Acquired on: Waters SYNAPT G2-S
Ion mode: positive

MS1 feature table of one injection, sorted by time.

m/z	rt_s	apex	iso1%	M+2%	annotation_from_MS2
209.927	23	6.4e2	-	-
84.959	59	1.8e3	-	-
230.889	59	1.3e3	-	-
110.008	59	8.9e2	-	-
136.931	59	7.4e2	-	-
214.915	60	1.5e3	-	-
204.958	62	1.1e3	-	-
240.999	62	1.6e3	-	-
162.055	63	1.2e3	-	-
179.030	63	1.1e3	-	-
175.956	63	8.6e2	-	-
293.012	63	7.1e2	-	-
188.986	63	1.4e3	-	-
256.973	63	9.0e2	-	-
345.026	63	8.3e2	-	-
225.022	63	7.7e2	-	-
136.973	63	7.5e2	-	-
319.095	63	7.9e2	-	-
361.000	63	7.0e2	-	-
285.100	63	6.4e2	-	-
227.969	64	8.7e2	-	-
163.056	66	3.9e3	6	-
267.083	66	1.6e3	-	-
283.055	66	6.4e2	-	-
266.081	66	8.2e2	-	-
371.109	66	7.7e2	-	-
137.987	81	1.3e3	-	-
139.987	86	7.8e2	-	-
193.929	99	8.8e2	-	-
72.937	110	1.7e3	-	-
136.931	124	6.7e2	-	-
191.940	206	6.4e2	-	-
173.078	263	7.1e2	-	-
217.103	275	1.0e3	-	-
217.104	292	1.9e3	-	-
84.960	312	1.2e3	-	-
157.083	317	9.1e2	-	-
261.130	318	8.8e2	-	-
158.096	333	7.9e2	-	-
112.955	348	6.5e2	-	-
139.988	355	7.6e2	-	-
280.095	363	6.8e2	-	-
241.097	377	1.5e3	-	-
219.116	377	6.8e2	-	-
213.109	377	1.2e3	-	-
215.124	392	7.3e3	-	-
216.129	396	8.7e2	-	-
216.127	397	6.5e2	-	-
137.987	413	2.3e3	-	-
139.987	413	1.1e3	-	-
195.911	414	6.8e2	-	-
812.246	427	1.7e3	-	-
812.074	428	1.2e3	98	-
974.688	430	1.1e3	-	-
974.086	430	8.8e2	-	-
112.956	430	6.9e2	-	-
830.922	431	1.9e3	-	-
831.088	431	1.5e3	-	-
831.257	431	1.3e3	-	-
712.507	431	1.3e3	-	-
96.961	432	4.9e3	-	-
738.898	432	2.0e3	-	-
844.456	432	9.0e2	-	-
974.488	432	8.3e2	-	-
774.557	432	7.2e2	-	-
844.745	433	1.2e3	-	-
677.864	434	1.5e3	-	-
844.309	434	1.4e3	-	-
182.190	435	7.5e3	16	-
996.907	435	9.9e2	-	-
844.594	436	1.0e3	-	-
677.990	436	8.5e2	-	-
811.018	437	1.9e3	-	-
709.639	440	1.6e3	-	-
273.166	448	6.2e3	-	-
239.088	450	2.0e3	-	-
953.233	452	7.3e3	128	-
1100.112	452	5.9e3	-	-
840.329	452	5.5e3	-	-
1100.034	452	5.2e3	-	-
1021.676	452	4.8e3	-	-
751.920	452	4.5e3	-	-
752.086	452	3.1e3	-	-
840.561	452	2.9e3	-	-
893.844	454	1.9e4	-	-
893.907	454	1.9e4	14	-
841.441	454	1.8e4	-	-
893.783	454	1.8e4	-	-
893.971	454	1.6e4	-	-
841.325	454	1.6e4	-	-
894.033	454	1.5e4	-	-
841.266	454	1.4e4	-	-
953.435	454	1.4e4	-	-
841.503	454	1.3e4	-	-
794.752	454	1.3e4	-	-
953.367	454	1.3e4	-	-
794.640	454	1.3e4	-	-
794.697	454	1.3e4	-	-
794.807	454	1.2e4	-	-
894.094	454	1.2e4	-	-
841.207	454	1.1e4	-	-
841.618	454	1.1e4	-	-
953.301	454	1.1e4	87	-
794.583	454	1.1e4	76	-
1021.464	454	1.1e4	-	-
1021.536	454	9.5e3	-	-
1021.608	454	9.1e3	-	-
793.753	454	9.0e3	-	-
753.026	454	8.8e3	-	-
1021.394	454	8.7e3	-	-
894.159	454	7.8e3	-	-
893.719	454	7.8e3	112	-
953.767	454	7.8e3	-	-
752.923	454	7.5e3	-	-
841.679	454	7.1e3	-	-
794.974	454	7.0e3	-	-
953.702	454	6.7e3	-	-
752.869	454	6.6e3	-	-
794.529	454	6.5e3	157	-
1099.807	454	6.5e3	-	-
753.188	454	6.5e3	-	-
1021.323	454	6.3e3	65	-
751.975	454	6.2e3	-	-
1099.961	454	6.2e3	-	-
894.285	454	6.0e3	-	-
793.805	454	6.0e3	-	-
953.169	454	5.8e3	213	-
793.697	454	5.8e3	-	-
1100.194	454	5.5e3	-	-
840.205	454	5.5e3	-	-
714.377	454	5.5e3	-	-
715.328	454	5.4e3	-	-
840.443	454	4.9e3	-	-
840.154	454	4.7e3	-	-
1191.459	454	4.5e3	-	-
841.801	454	4.4e3	-	-
840.503	454	4.3e3	-	-
892.785	454	4.1e3	-	-
793.861	454	4.1e3	-	-
1191.624	454	4.1e3	-	-
793.917	454	4.1e3	-	-
892.908	454	4.1e3	-	-
1191.710	454	3.9e3	-	-
715.478	454	3.8e3	-	-
840.619	454	3.8e3	-	-
752.236	454	3.7e3	-	-
750.817	454	3.7e3	-	-
1100.272	454	3.5e3	-	-
894.411	454	2.9e3	91	-
841.384	458	1.9e4	-	-
841.560	458	1.1e4	-	-
752.028	458	7.8e3	-	-
840.381	458	7.5e3	-	-
1099.886	458	7.2e3	-	-
841.151	458	6.6e3	-	-
752.819	458	6.5e3	-	-
752.765	458	5.0e3	-	-
793.640	458	4.8e3	-	-
714.474	458	4.8e3	-	-
1021.252	458	4.7e3	124	-
1099.731	458	4.6e3	-	-
841.739	458	4.5e3	-	-
892.720	458	4.3e3	-	-
715.226	458	4.1e3	-	-
895.471	458	2.9e3	-	-
752.979	460	7.2e3	-	-
895.345	460	3.4e3	-	-
842.916	460	2.6e3	-	-
840.265	463	5.0e3	-	-
841.968	463	3.8e3	-	-
795.083	463	3.6e3	-	-
893.586	463	3.1e3	-	-
893.031	463	2.8e3	-	-
751.868	465	4.4e3	-	-
893.724	467	4.7e3	-	-
753.084	467	4.6e3	-	-
751.240	473	3.6e3	-	-
855.099	478	2.9e3	-	-
894.094	496	5.6e3	-	-
841.502	498	4.7e3	-	-
893.781	502	4.4e3	-	-
841.267	504	4.0e3	-	-
852.959	504	3.1e3	-	-
801.966	507	3.3e3	-	-
841.622	509	3.6e3	-	-
794.807	511	5.0e3	-	-
1021.676	517	3.7e3	-	-
1021.320	522	3.3e3	-	-
794.697	530	3.9e3	-	-
980.187	535	2.7e3	-	-
841.325	537	6.1e3	-	-
894.033	540	6.5e3	-	-
841.559	540	4.4e3	-	-
893.844	546	5.6e3	-	-
893.720	546	4.1e3	80	-
873.037	548	2.7e3	-	-
953.568	550	4.8e3	-	-
841.264	550	4.4e3	-	-
1021.687	550	3.4e3	-	-
953.366	553	4.5e3	-	-
794.807	555	4.9e3	-	-
953.634	557	3.7e3	-	-
1021.388	557	3.3e3	-	-
893.908	563	6.1e3	-	-
893.783	563	5.7e3	-	-
893.969	563	4.9e3	-	-
1021.536	563	4.3e3	-	-
953.500	565	5.1e3	-	-
894.159	572	4.8e3	-	-
841.501	578	4.5e3	-	-
953.695	578	3.5e3	-	-
953.304	580	6.5e3	-	-
893.783	580	3.5e3	-	-
1021.613	584	3.0e3	-	-
841.616	584	2.5e3	-	-
841.200	588	4.5e3	-	-
402.355	646	2.1e3	-	-
332.329	647	1.2e4	24	-	C23H42N+
565.310	652	9.7e2	-	-
285.093	657	7.3e2	-	-
326.377	659	1.8e3	-	-
337.103	660	5.8e3	-	-
149.059	660	1.7e3	-	-
823.311	670	4.5e3	34	-
839.284	670	3.7e3	55	30
583.320	670	1.4e3	-	-
818.353	672	1.2e3	-	-
360.360	674	3.4e3	-	-
430.386	674	1.9e3	-	-
115.964	676	1.0e3	-	-
322.178	676	6.7e2	-	-
341.303	677	2.5e3	-	-
99.512	677	8.2e2	-	-
327.076	689	4.2e3	-	-
243.883	689	9.3e2	-	-
526.310	689	8.9e2	-	-
823.314	696	1.3e3	-	-
388.391	696	9.3e2	-	-
98.984	698	1.6e3	-	-
211.109	698	1.2e3	-	-
155.046	698	8.9e2	-	-
267.171	698	7.5e2	-	-
133.064	700	6.8e2	-	-
235.168	702	2.0e3	-	-
161.095	702	1.4e3	-	-
249.184	702	1.4e3	-	-
275.109	702	8.0e2	-	-
457.286	707	1.0e3	-	-
283.077	707	7.4e2	-	-
561.227	707	7.3e2	-	-
105.069	707	6.5e2	-	-
365.134	711	6.9e3	22	-
848.510	711	2.1e3	56	-
163.074	711	1.7e3	-	-
892.537	711	1.5e3	48	-
105.033	711	1.3e3	-	-
355.223	711	1.3e3	-	-
388.210	711	9.4e2	-	-
936.559	711	7.4e2	-	-
381.108	713	2.2e3	25	-
804.483	713	1.4e3	49	-
577.201	713	6.6e2	-	-
395.205	715	3.2e3	34	-
505.181	715	3.0e3	35	-
512.282	715	3.0e3	39	-
489.207	715	2.9e3	29	-
484.252	715	1.2e3	-	-
760.463	715	1.0e3	-	-
205.085	715	7.8e2	-	-
335.124	719	1.4e4	20	-
399.248	719	9.1e3	17	-
351.097	719	6.2e3	24	9
421.231	719	2.4e3	17	-
299.160	719	2.1e3	-	-
91.054	719	1.0e3	-	-
276.052	719	8.9e2	-	-
437.203	719	8.5e2	-	-
415.067	719	7.5e2	-	-
313.142	719	6.5e2	-	-
149.023	720	4.4e3	11	-
163.038	720	7.2e2	-	-
368.423	722	2.5e3	26	-
301.139	728	4.7e3	13	-
675.521	728	8.2e2	-	-
317.112	728	6.9e2	-	-
273.183	734	1.4e3	23	-
659.505	734	7.6e2	-	-
716.515	734	6.8e2	-	-
773.527	736	8.0e2	-	-
702.496	738	2.0e3	37	-
620.156	740	4.8e3	32	-
575.098	740	4.3e3	21	-
658.470	740	2.2e3	36	-
592.125	740	1.9e3	36	-
570.418	740	1.6e3	52	-
597.079	740	9.5e2	-	-
613.051	740	8.9e2	-	-
811.535	740	7.9e2	-	-
614.444	742	1.8e3	39	-
675.509	742	7.2e2	-	-
526.392	745	1.3e3	39	-
227.200	747	2.3e3	-	-
678.473	747	9.0e2	-	-
722.501	747	8.7e2	-	-
867.601	747	7.0e2	-	-
817.699	749	1.2e3	-	-
228.231	749	8.2e2	-	-
117.070	751	9.6e2	-	-
634.448	751	9.2e2	-	-
801.554	751	9.1e2	-	-
590.423	751	6.6e2	-	-
395.206	753	1.0e3	-	-
546.396	753	9.9e2	49	-
719.544	753	7.4e2	-	-
293.209	753	6.5e2	-	-
943.693	755	8.6e2	-	-
796.608	755	7.5e2	-	-
787.564	759	1.1e3	-	-
664.510	759	7.0e2	-	-
521.453	759	6.7e2	-	-
775.556	759	6.6e2	-	-
953.638	761	9.6e2	-	-
805.556	761	8.2e2	-	-
309.202	763	1.4e3	-	-
956.655	763	1.3e3	-	-
937.674	763	9.3e2	-	-
869.580	763	7.9e2	-	-
958.688	765	9.3e2	88	-
915.686	765	7.5e2	-	-
733.519	767	2.8e3	-	-
605.473	767	7.3e2	-	-
313.212	767	6.6e2	-	-
717.534	770	2.9e3	-	-
113.963	770	8.0e2	-	-
140.994	770	7.2e2	-	-
139.987	772	4.7e3	-	-
640.584	772	3.6e3	-	-
675.532	772	1.6e3	-	-
124.964	772	1.4e3	-	-
983.693	772	1.1e3	-	-
694.542	772	9.1e2	-	-
961.694	772	8.5e2	-	-
90.507	772	8.2e2	-	-
341.264	772	7.6e2	-	-
731.497	774	7.8e3	54	-
110.071	774	2.0e3	-	-
251.045	774	1.4e3	-	-
757.560	774	1.2e3	62	74
297.238	774	1.1e3	-	-
735.545	774	8.2e2	-	-
733.542	774	6.4e2	-	-
734.522	776	1.4e3	-	-
827.593	776	1.2e3	-	-
791.582	776	8.3e2	-	-
812.609	776	7.8e2	-	-
777.576	776	7.8e2	-	-
852.611	776	7.2e2	-	-
384.332	778	9.3e3	-	-
98.961	778	7.0e3	-	-
100.957	778	3.4e3	-	-
141.983	778	2.0e3	-	-
911.649	778	1.3e3	-	-
774.585	778	1.2e3	-	-
858.593	778	1.1e3	-	-
143.959	778	1.1e3	-	-
843.569	778	1.0e3	-	-
883.605	778	9.6e2	-	-
943.719	778	9.5e2	-	-
957.644	778	8.6e2	-	-
777.536	778	8.5e2	-	-
761.558	778	8.4e2	-	-
738.596	778	7.3e2	-	-
653.452	778	6.5e2	-	-
715.523	780	8.6e3	-	-
867.591	780	1.1e3	-	-
549.483	780	1.0e3	-	-
960.695	780	1.0e3	-	-
802.570	780	9.3e2	-	-
817.574	780	7.5e2	-	-
468.385	780	6.6e2	-	-
722.547	780	6.5e2	-	-
363.308	784	1.6e3	-	-
675.520	784	1.4e3	-	-
840.634	784	1.2e3	-	-
815.538	784	9.8e2	-	-
718.538	784	9.7e2	-	-
721.559	784	9.7e2	-	-
407.333	784	9.7e2	-	-
898.677	784	8.9e2	-	-
650.641	784	8.5e2	-	-
720.556	784	7.9e2	-	-
651.443	784	7.1e2	-	-
801.583	786	1.0e3	-	-
619.535	786	1.0e3	-	-
774.534	786	9.7e2	-	-
954.640	786	9.5e2	-	-
580.533	786	9.2e2	-	-
115.964	786	8.5e2	-	-
357.237	786	8.3e2	-	-
743.535	786	7.7e2	-	-
